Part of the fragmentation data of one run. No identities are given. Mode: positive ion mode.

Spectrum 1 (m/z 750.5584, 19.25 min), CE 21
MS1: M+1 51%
> 88.112|100
> 750.558|61

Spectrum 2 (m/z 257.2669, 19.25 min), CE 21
> 72.885|1
> 162.882|1
> 194.009|1
> 195.013|2
> 210.803|1
> 215.075|1
> 240.286|1
> 257.267|100

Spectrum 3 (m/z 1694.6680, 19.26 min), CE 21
> 176.148|97
> 208.381|86
> 230.817|93
> 231.755|96
> 289.428|98
> 481.897|100
> 532.682|96
> 547.066|91
> 1535.611|96

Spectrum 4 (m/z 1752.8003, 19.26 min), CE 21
> 196.213|78
> 207.089|87
> 335.668|95
> 565.870|100
> 833.095|83
> 983.531|92

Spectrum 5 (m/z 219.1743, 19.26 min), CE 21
> 56.035|2
> 65.021|2
> 158.120|2
> 219.174|100

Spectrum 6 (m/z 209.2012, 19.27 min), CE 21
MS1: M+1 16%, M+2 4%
> 149.023|4
> 167.034|1
> 209.201|100

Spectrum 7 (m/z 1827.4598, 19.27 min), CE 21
> 176.569|20
> 187.507|19
> 203.086|100
> 680.367|18
> 750.503|20
> 764.048|18
> 997.401|21
> 1556.742|22
> 1685.046|22
> 1745.943|24

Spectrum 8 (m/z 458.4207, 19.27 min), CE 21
> 84.937|76
> 90.908|76
> 125.873|100
> 229.015|96

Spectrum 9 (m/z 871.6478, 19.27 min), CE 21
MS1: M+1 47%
> 209.201|100
> 316.856|11
> 393.358|10
> 461.719|11

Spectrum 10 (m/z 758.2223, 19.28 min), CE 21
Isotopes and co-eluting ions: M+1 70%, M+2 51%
> 221.084|8
> 281.052|12
> 299.062|33
> 341.018|8
> 355.070|10
> 359.029|15
> 415.038|13
> 429.089|11
> 503.108|12
> 758.221|100

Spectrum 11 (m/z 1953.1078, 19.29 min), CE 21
> 166.040|88
> 215.814|80
> 219.914|91
> 247.850|93
> 294.560|90
> 341.761|94
> 530.937|87
> 673.756|92
> 1033.159|100
> 1685.251|90

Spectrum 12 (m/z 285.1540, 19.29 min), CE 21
> 75.917|9
> 86.004|9
> 116.966|49
> 159.013|65
> 199.045|15
> 201.060|61
> 241.091|22
> 243.107|68
> 266.068|10
> 285.154|100

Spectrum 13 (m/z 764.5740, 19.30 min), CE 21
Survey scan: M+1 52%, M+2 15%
> 102.128|100
> 764.574|35

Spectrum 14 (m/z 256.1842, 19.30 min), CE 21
> 125.107|1
> 157.080|1
> 194.009|4
> 256.184|100

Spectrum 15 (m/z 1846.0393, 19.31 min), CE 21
> 209.508|85
> 253.458|84
> 290.999|95
> 443.456|86
> 557.334|100
> 568.176|95

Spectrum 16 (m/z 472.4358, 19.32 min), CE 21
> 102.128|100
> 104.994|43
> 118.131|50
> 217.957|50
> 218.749|57
> 310.161|51
> 379.199|53

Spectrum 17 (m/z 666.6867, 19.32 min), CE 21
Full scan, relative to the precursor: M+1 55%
> 78.969|4
> 102.128|100
> 122.870|5
> 330.733|5
> 443.798|4
> 456.467|4
> 565.564|12
> 569.715|5
> 666.688|20

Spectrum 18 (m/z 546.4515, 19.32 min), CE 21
> 71.069|29
> 91.860|30
> 123.863|29
> 156.138|100
> 158.965|30
> 209.175|29
> 245.075|31
> 277.058|30

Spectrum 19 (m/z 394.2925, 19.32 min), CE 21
> 71.086|43
> 149.023|99
> 150.027|59
> 191.088|38
> 209.117|100
> 276.900|41

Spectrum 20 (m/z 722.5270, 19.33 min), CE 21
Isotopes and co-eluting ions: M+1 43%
> 348.246|3
> 424.026|3
> 477.012|3
> 495.265|10
> 551.329|24
> 581.982|3
> 607.391|31
> 608.396|3
> 663.454|34
> 722.527|100

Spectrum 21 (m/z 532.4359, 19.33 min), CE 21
> 61.397|25
> 63.620|21
> 70.802|29
> 76.209|23
> 142.123|100
> 143.474|22
> 194.682|22
> 259.773|22
> 273.118|26
> 453.608|27

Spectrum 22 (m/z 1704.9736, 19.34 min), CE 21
> 153.383|70
> 179.537|67
> 330.390|87
> 450.931|81
> 463.456|83
> 867.963|65
> 1142.832|100
> 1171.392|76
> 1442.753|74

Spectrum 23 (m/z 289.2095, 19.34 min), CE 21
> 77.090|10
> 88.112|100
> 172.170|11
> 190.900|10

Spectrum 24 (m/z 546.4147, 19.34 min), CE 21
> 64.946|38
> 156.138|100
> 203.854|50
> 220.835|47

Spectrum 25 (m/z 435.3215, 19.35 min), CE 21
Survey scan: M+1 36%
> 74.107|26
> 74.980|30
> 155.013|26
> 166.071|30
> 274.790|31
> 435.325|100

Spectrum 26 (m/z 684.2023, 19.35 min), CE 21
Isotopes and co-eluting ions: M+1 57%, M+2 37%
> 73.047|5
> 221.085|7
> 225.042|5
> 281.052|5
> 341.018|14
> 355.070|23
> 359.029|19
> 429.089|42
> 596.592|5
> 684.202|100

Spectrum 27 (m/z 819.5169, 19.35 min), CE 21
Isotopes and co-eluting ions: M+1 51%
> 104.053|49
> 156.175|100
> 210.761|47
> 218.213|55
> 234.859|52
> 311.348|49
> 370.340|62
> 505.293|63

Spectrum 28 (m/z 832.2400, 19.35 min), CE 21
> 149.045|8
> 221.085|11
> 239.096|9
> 281.051|11
> 299.061|12
> 355.070|56
> 359.028|8
> 415.037|13
> 625.000|8
> 832.238|100

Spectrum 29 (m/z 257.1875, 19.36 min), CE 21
> 76.919|1
> 149.185|1
> 191.041|1
> 192.902|1
> 194.009|1
> 195.012|3
> 196.005|1
> 197.909|1
> 257.187|100

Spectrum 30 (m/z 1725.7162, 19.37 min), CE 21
> 197.965|81
> 312.119|89
> 428.325|96
> 480.461|99
> 491.268|88
> 687.977|99
> 1030.861|94
> 1263.418|100
> 1465.519|98

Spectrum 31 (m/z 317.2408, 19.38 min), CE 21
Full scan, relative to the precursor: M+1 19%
> 62.057|8
> 64.905|8
> 90.956|10
> 102.128|100
> 237.215|9

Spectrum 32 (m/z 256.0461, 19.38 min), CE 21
> 125.107|10
> 194.009|55
> 256.046|100

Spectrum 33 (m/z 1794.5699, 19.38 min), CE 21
> 202.090|100
> 214.946|70
> 262.967|73
> 469.858|79
> 666.734|74
> 915.419|85
> 1027.580|72
> 1366.838|91
> 1513.119|90
> 1514.760|75

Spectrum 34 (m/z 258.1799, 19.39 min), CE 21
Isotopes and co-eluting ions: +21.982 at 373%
> 157.910|3
> 196.005|9
> 258.179|100

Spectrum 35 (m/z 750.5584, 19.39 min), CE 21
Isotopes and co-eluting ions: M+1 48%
> 88.112|100
> 750.558|55

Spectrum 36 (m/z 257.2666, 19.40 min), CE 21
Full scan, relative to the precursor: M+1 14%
> 89.968|1
> 144.886|1
> 158.083|1
> 171.195|1
> 194.010|1
> 195.013|3
> 196.005|2
> 219.090|1
> 244.088|1
> 257.267|100

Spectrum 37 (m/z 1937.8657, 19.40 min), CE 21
> 166.820|100
> 218.812|75
> 1495.900|91

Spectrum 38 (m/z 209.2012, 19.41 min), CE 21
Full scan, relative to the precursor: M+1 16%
> 149.023|4
> 209.201|100

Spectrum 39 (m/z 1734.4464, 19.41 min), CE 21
> 161.149|80
> 165.336|78
> 177.204|95
> 179.741|79
> 482.566|85
> 614.424|82
> 634.921|83
> 939.356|86
> 1318.371|86
> 1592.588|100

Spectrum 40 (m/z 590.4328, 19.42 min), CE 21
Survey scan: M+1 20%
> 102.128|100
> 322.953|15
> 349.926|14
> 409.029|14
> 412.291|16
> 483.121|15
> 509.608|14
> 510.504|15
> 590.432|37

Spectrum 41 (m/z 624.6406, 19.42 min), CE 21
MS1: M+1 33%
> 88.112|100
> 145.129|15
> 223.002|14
> 255.241|18
> 278.235|16
> 361.918|18
> 433.651|16
> 513.256|34
> 517.133|17
> 566.569|40

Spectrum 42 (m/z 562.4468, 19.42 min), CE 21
> 88.112|100
> 137.941|20
> 156.973|20
> 164.058|22
> 188.795|21
> 200.868|20
> 247.311|27
> 357.274|25
> 422.847|25
> 524.786|24

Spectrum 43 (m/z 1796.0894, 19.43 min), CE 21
> 279.882|87
> 369.546|100
> 387.486|86
> 448.989|91
> 585.683|86
> 677.785|77
> 1615.483|92

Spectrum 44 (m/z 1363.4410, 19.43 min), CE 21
> 168.173|79
> 332.828|84
> 374.896|91
> 418.800|92
> 643.487|100
> 829.945|100

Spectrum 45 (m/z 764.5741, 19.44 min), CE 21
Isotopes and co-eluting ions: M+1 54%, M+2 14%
> 102.128|100
> 764.574|35

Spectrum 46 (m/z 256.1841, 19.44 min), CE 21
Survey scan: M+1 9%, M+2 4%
> 88.076|1
> 125.107|1
> 194.009|5
> 256.184|100

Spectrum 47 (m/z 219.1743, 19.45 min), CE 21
> 87.899|2
> 219.174|100

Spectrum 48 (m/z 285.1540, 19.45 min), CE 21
> 56.920|9
> 76.904|9
> 116.966|48
> 159.013|49
> 201.060|55
> 241.091|27
> 243.107|70
> 281.742|9
> 285.153|100

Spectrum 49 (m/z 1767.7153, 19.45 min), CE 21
> 320.308|100
> 574.481|97
> 1002.403|92
> 1280.139|89

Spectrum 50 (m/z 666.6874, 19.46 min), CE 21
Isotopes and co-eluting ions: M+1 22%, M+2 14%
> 102.128|100
> 263.211|6
> 565.566|20
> 666.687|17

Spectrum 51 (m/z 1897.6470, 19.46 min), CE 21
> 165.896|84
> 176.019|85
> 211.414|94
> 244.765|81
> 264.098|88
> 326.921|100
> 369.733|92
> 414.576|89
> 424.627|81
> 854.518|90

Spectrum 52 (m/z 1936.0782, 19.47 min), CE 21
> 202.090|100
> 234.446|75
> 301.205|79
> 307.247|71
> 314.784|73
> 458.576|80
> 1276.739|75
> 1507.002|96
> 1802.451|80
> 1878.781|81

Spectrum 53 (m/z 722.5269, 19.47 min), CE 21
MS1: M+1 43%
> 128.894|3
> 252.978|3
> 339.226|3
> 350.710|3
> 355.813|3
> 495.265|13
> 551.329|23
> 607.391|26
> 663.454|31
> 722.527|100

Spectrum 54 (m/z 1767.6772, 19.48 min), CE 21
> 470.255|92
> 506.123|92
> 613.118|76
> 1151.357|95
> 1339.222|88
> 1477.887|99
> 1728.033|100

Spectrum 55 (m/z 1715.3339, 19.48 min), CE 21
> 156.881|75
> 263.798|86
> 370.764|83
> 533.621|77
> 540.825|85
> 599.362|100
> 746.080|85
> 1411.685|100

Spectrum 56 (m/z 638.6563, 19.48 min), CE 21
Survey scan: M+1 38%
> 102.128|100
> 103.131|21
> 516.342|13
> 567.966|16

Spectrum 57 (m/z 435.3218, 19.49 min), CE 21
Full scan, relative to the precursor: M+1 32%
> 87.950|36
> 310.937|31
> 419.434|29
> 435.325|100

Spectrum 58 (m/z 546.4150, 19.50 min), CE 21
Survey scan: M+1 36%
> 111.933|28
> 112.928|30
> 117.022|29
> 156.139|100
> 288.773|29
> 316.945|26
> 366.008|27
> 419.337|31
> 423.889|33
> 446.770|30

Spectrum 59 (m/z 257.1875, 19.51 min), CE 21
> 99.029|1
> 109.940|1
> 167.962|1
> 194.009|1
> 195.014|2
> 196.005|1
> 257.188|100

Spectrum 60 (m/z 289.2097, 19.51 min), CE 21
> 73.910|12
> 88.112|100
> 97.059|10
> 162.918|10
> 262.173|10

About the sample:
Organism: Homo sapiens; human cytomegalovirus
MS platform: Thermo Orbitrap Exploris 240
Dose: 100 ug/mL
Method: positive mode, reversed phase C18
Strain: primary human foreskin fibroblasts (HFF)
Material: cultured primary fibroblast cells
Time: 72 hours post infection
Treatment: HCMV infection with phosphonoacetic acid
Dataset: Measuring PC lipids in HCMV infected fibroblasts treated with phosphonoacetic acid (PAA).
